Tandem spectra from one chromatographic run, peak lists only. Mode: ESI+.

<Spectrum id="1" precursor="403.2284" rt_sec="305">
<mz>59.0645 81.0721 129.0176 131.0906 138.9998 139.0077 149.1262 157.0140 163.1533 185.0795 193.1630 195.0359 209.1871 217.0375 228.1959 244.1936 259.1548 273.0863 282.9863 298.9800 329.1525 329.1629 357.2149 361.2151 368.3380 386.3182 386.3515 403.2310</mz>
<intensity>239 140 294 214 183 220 152 182 397 761 216 130 135 183 783 194 217 308 157 161 169 470 118 197 239 245 122 999</intensity>
</Spectrum>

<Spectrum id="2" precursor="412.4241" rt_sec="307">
<mz>59.0626 87.0446 100.1106 115.0742 117.0898 149.0194 175.1351 195.0343 203.1320 208.8707 217.0211 218.0197 232.9830 250.9980 274.9360 292.9973 293.0191 310.9787 311.0136 352.0409 395.1083 395.2345 395.2632 395.3328 395.3652 395.3906 412.4250</mz>
<intensity>999 75 34 32 43 40 64 48 104 41 41 60 69 68 107 44 37 38 53 81 34 43 381 77 95 128 888</intensity>
</Spectrum>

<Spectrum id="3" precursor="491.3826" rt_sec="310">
<mz>59.0634 195.0360 323.1101 433.1625 491.3762</mz>
<intensity>460 183 44 77 999</intensity>
</Spectrum>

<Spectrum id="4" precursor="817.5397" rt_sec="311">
<mz>163.1119 179.1058 184.0732 219.1747 470.2297 526.2849 576.2712 632.3289 638.4514 688.3900 697.5211 713.4893 744.4565 757.5314 759.5721 800.5092 817.5475</mz>
<intensity>74 20 43 135 53 31 181 256 24 590 25 65 202 61 34 59 999</intensity>
</Spectrum>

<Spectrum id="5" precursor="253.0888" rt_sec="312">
<mz>59.0636 116.9687 134.9792 195.0369 253.0914</mz>
<intensity>458 647 62 999 100</intensity>
</Spectrum>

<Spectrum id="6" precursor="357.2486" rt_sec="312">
<mz>83.0890 118.9218 145.0936 162.9453 162.9542 222.0183 236.2383 239.1374 254.1489 340.3597 342.2660 348.2434 357.2512</mz>
<intensity>29 61 29 103 27 24 97 37 25 565 59 360 999</intensity>
</Spectrum>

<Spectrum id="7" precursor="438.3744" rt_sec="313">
<mz>59.0638 60.0647 87.0544 89.0588 89.0650 100.1159 101.0633 107.0880 125.0954 133.0860 149.0325 195.0397 232.9868 239.1475 261.1500 293.1601 421.2512 421.3239 421.3510 421.3679 438.3686</mz>
<intensity>105 73 32 43 61 80 61 39 51 157 56 413 35 999 55 39 618 272 467 210 464</intensity>
</Spectrum>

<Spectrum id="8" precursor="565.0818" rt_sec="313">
<mz>195.0356 268.9554 310.9987 329.0054 353.0431 371.0542 565.0794</mz>
<intensity>339 36 67 123 67 999 110</intensity>
</Spectrum>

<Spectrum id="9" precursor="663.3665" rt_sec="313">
<mz>59.0641 184.0739 430.3846 559.0529 576.3085 607.4108 663.3643</mz>
<intensity>116 11 14 16 14 17 999</intensity>
</Spectrum>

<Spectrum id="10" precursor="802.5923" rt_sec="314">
<mz>184.0737 608.4664 784.5806 802.5903</mz>
<intensity>208 33 999 699</intensity>
</Spectrum>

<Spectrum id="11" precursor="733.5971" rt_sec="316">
<mz>184.0730 675.5447 733.5862</mz>
<intensity>425 999 421</intensity>
</Spectrum>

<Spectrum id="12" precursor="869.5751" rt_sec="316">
<mz>184.0740 675.5426 869.5780</mz>
<intensity>250 999 292</intensity>
</Spectrum>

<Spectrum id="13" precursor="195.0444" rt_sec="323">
<mz>88.9378 114.9527 116.9689 134.9796</mz>
<intensity>126 55 999 56</intensity>
</Spectrum>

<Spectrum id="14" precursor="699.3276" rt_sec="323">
<mz>86.0999 184.0724 184.0874 444.9742 516.4523 620.9988 639.0222 640.4412 654.4525 682.4034 697.5289</mz>
<intensity>89 622 117 60 260 999 290 435 220 374 151</intensity>
</Spectrum>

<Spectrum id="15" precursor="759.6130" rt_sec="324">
<mz>184.0735 701.5576</mz>
<intensity>248 999</intensity>
</Spectrum>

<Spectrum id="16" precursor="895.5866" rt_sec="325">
<mz>184.0732 701.5567 895.5839</mz>
<intensity>178 999 169</intensity>
</Spectrum>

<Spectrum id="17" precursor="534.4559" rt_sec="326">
<mz>106.0876 116.9684 165.0913 195.0361 493.2155 517.4345 534.4521</mz>
<intensity>333 80 221 847 29 43 999</intensity>
</Spectrum>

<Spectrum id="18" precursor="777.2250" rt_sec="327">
<mz>184.0748 223.0674 224.0614 267.0029 281.0532 282.0514 297.0833 298.0848 299.0596 341.0224 342.0192 355.0712 356.0702 359.0321 371.1058 372.1040 415.0318 429.0922 430.0900 445.1190 446.1204 503.1108 504.1116 683.2670 718.4393 723.5444 742.1959 777.2316</mz>
<intensity>78 43 35 53 88 78 38 30 30 82 81 259 193 42 247 233 43 116 125 109 123 45 114 71 44 40 177 999</intensity>
</Spectrum>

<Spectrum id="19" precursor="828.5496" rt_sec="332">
<mz>184.0735 551.5020 645.4805 810.5993 828.5540</mz>
<intensity>230 79 43 502 999</intensity>
</Spectrum>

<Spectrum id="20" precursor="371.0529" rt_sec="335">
<mz>59.0647 116.9682 118.9797 129.0529 148.8518 162.9456 178.0354 193.8610 195.0345 208.9020 268.2635 268.9509 310.9736 310.9917 329.0073 353.0340 353.0557 361.7556 371.0573</mz>
<intensity>107 428 51 39 57 59 46 48 972 75 57 104 41 203 258 126 87 110 999</intensity>
</Spectrum>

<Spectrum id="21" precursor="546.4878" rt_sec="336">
<mz>100.1131 195.0300 466.4071 546.4850</mz>
<intensity>498 18 111 999</intensity>
</Spectrum>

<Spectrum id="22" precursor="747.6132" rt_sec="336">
<mz>184.0735 689.5555 747.6022</mz>
<intensity>528 999 726</intensity>
</Spectrum>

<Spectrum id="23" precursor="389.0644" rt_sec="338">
<mz>116.9687 134.9791 195.0366 371.0555 389.0665</mz>
<intensity>268 34 999 178 62</intensity>
</Spectrum>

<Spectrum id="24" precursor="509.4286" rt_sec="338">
<mz>59.0632 71.0890 86.0989 177.0922 195.0378 195.0448 315.1617 373.2977 391.3289 409.3332 436.2296 451.3703 491.4555 492.3053 509.4327</mz>
<intensity>324 16 62 34 58 44 394 25 88 167 40 374 42 349 999</intensity>
</Spectrum>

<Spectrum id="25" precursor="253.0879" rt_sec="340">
<mz>59.0635 116.9684 134.9792 195.0360 253.0904</mz>
<intensity>384 641 54 999 101</intensity>
</Spectrum>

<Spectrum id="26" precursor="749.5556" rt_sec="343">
<mz>146.9877 184.0754 185.0765 195.0340 526.4915 566.4841 566.5042 690.4445 690.4786 749.5514</mz>
<intensity>6 74 35 11 25 119 19 21 160 999</intensity>
</Spectrum>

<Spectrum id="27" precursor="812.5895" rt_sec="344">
<mz>184.0749 754.5364 812.5906</mz>
<intensity>189 999 314</intensity>
</Spectrum>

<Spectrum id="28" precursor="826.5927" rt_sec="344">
<mz>184.0742 621.4911 643.4696 767.4609 768.5631 781.5388 808.5829 826.5921</mz>
<intensity>297 61 293 258 68 42 999 753</intensity>
</Spectrum>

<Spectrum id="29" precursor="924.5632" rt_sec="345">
<mz>184.0736 730.5365 924.5636</mz>
<intensity>103 999 241</intensity>
</Spectrum>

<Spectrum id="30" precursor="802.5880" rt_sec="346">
<mz>203.1436 219.1744 220.1782 729.4639 785.5274</mz>
<intensity>39 999 645 51 326</intensity>
</Spectrum>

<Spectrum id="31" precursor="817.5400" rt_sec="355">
<mz>184.0750 219.1743 519.2641 632.3268 688.3981 744.4469 758.5720 759.5626 817.5350</mz>
<intensity>186 324 61 51 34 81 192 999 866</intensity>
</Spectrum>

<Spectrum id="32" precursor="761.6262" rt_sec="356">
<mz>184.0742 703.5742 761.6180</mz>
<intensity>267 999 119</intensity>
</Spectrum>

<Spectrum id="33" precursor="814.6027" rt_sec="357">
<mz>184.0743 756.5526 814.6055</mz>
<intensity>132 999 163</intensity>
</Spectrum>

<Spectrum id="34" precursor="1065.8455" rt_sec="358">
<mz>184.0735 542.4819 666.4749 666.4973 703.5756 704.5707 725.5573 726.5529 780.5569 1065.8506</mz>
<intensity>229 40 88 32 999 197 917 66 61 348</intensity>
</Spectrum>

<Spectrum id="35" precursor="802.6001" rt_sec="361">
<mz>184.0739 219.1747 619.4669 743.4652 744.5527 780.5552 781.5575 782.5692</mz>
<intensity>198 44 96 90 999 52 44 118</intensity>
</Spectrum>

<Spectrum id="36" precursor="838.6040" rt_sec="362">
<mz>184.0732 780.5506 838.6043</mz>
<intensity>110 999 211</intensity>
</Spectrum>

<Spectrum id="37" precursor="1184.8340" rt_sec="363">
<mz>184.0742 744.5482 745.4778 745.5549 756.5515 757.5571 780.5493 781.5084 781.5650 782.5699 783.5635 783.6124 784.5674 794.5109 796.5729 802.5270 803.5215 804.5487 805.5418 805.6486 806.5615 807.5783 808.5685 1153.3170 1184.8268</mz>
<intensity>179 100 90 70 225 61 101 38 168 908 385 41 157 31 31 65 55 324 219 31 999 241 210 37 853</intensity>
</Spectrum>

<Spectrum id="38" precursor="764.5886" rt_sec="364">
<mz>184.0739 337.2749 623.5038 706.5381</mz>
<intensity>236 72 902 999</intensity>
</Spectrum>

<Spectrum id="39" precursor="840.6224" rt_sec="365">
<mz>184.0736 782.5685 840.6149</mz>
<intensity>121 999 190</intensity>
</Spectrum>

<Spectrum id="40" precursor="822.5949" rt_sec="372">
<mz>125.0013 184.0733 478.3364 496.3434 550.3223 550.3362 623.4934 764.5578 805.6096 806.5655 820.5683 822.5948</mz>
<intensity>12 203 12 10 10 10 12 233 9 127 16 999</intensity>
</Spectrum>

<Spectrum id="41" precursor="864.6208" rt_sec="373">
<mz>184.0745 806.5674 864.6215</mz>
<intensity>104 999 121</intensity>
</Spectrum>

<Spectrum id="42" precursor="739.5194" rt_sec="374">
<mz>184.0734 556.5050 598.4943 680.5018</mz>
<intensity>41 469 140 999</intensity>
</Spectrum>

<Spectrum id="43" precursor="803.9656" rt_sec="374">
<mz>184.0739 185.0768 782.5685 783.5718 784.5739</mz>
<intensity>517 43 956 999 205</intensity>
</Spectrum>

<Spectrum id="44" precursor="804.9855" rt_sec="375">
<mz>184.0735 185.0766 186.0779 599.5076 621.4845 622.4937 745.4774 746.4774 758.5681 759.5690 782.5677 783.5698 784.5745 785.5767 786.5772</mz>
<intensity>649 94 31 34 404 34 348 61 35 51 544 999 663 307 42</intensity>
</Spectrum>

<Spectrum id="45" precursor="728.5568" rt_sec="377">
<mz>86.1043 184.0739 264.2656 383.3318 587.5027 599.4644 711.5468 717.6078 728.5560</mz>
<intensity>9 281 13 11 153 19 27 25 999</intensity>
</Spectrum>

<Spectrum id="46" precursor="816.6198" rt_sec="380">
<mz>184.0733 758.5679 816.6170</mz>
<intensity>145 999 165</intensity>
</Spectrum>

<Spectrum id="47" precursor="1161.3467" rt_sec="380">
<mz>184.0735 758.5665 759.5728 780.5527 781.5548 782.5674 783.5709 806.5678 1161.3395</mz>
<intensity>89 627 91 42 40 999 124 94 43</intensity>
</Spectrum>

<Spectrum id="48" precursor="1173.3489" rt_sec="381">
<mz>184.0737 758.5644 759.5732 770.5711 780.5529 781.5555 782.5668 783.5711 796.5816 804.5438 805.5487 806.5694 807.5751 830.5576 1173.3470</mz>
<intensity>103 441 135 32 113 41 999 221 36 87 76 322 34 87 160</intensity>
</Spectrum>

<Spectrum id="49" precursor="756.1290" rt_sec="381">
<mz>184.0737 185.0750</mz>
<intensity>999 72</intensity>
</Spectrum>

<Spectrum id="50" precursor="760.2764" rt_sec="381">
<mz>125.0007 184.0735 185.0768 186.0784 758.1313</mz>
<intensity>50 999 394 141 60</intensity>
</Spectrum>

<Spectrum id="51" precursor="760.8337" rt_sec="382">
<mz>125.0007 184.0733 185.0765 186.0784 758.1326</mz>
<intensity>62 999 551 296 107</intensity>
</Spectrum>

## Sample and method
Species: Homo sapiens
Study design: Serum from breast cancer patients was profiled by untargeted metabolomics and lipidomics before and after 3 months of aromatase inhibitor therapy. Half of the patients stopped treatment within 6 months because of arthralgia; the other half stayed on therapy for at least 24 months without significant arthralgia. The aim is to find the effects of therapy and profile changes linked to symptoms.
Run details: material: serum; treatment: before aromatase inhibitor therapy; clinical group: no significant arthralgia, stayed on therapy; method: positive mode; time: baseline
Project: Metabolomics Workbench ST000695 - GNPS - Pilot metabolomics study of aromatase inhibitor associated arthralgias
